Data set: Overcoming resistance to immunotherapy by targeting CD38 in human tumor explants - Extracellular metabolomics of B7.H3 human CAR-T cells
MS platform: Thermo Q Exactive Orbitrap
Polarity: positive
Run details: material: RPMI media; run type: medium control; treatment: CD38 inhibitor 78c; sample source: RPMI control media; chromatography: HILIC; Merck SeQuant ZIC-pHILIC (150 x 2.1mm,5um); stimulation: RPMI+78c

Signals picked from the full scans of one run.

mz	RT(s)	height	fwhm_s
98.071	3	4.8e6	5
85.076	21	4.6e6	6
171.113	27	4.1e6	49
98.071	36	4.0e6	6
171.113	80	4.4e6	20
85.076	84	3.8e6	5
98.071	85	5.3e6	5
73.076	85	4.6e6	5
112.087	92	4.8e6	13
98.071	92	4.1e6	6
391.285	98	3.9e6	13
714.606	102	1.3e7	9
686.574	103	1.5e7	9
393.286	103	1.2e7	14
376.260	103	5.6e6	14
73.076	105	6.2e6	6
98.071	105	5.7e6	7
112.087	106	8.0e6	5
415.212	107	6.8e7	16
149.060	107	5.1e7	14
432.238	107	3.5e7	16
315.123	107	1.3e7	14
332.149	107	1.2e7	14
409.179	107	9.6e6	13
119.086	107	6.5e6	14
150.063	107	4.9e6	14
352.160	107	4.6e6	13
437.194	107	3.8e6	15
218.139	111	5.5e6	10
163.076	112	4.0e6	18
522.356	113	5.3e6	18
367.132	114	2.0e7	8
414.185	114	1.6e7	19
369.079	114	4.2e6	9
496.341	116	7.0e6	16
142.032	116	5.0e6	3
438.170	116	4.2e6	19
564.359	118	3.8e6	11
91.054	119	1.2e7	11
335.085	119	1.0e7	11
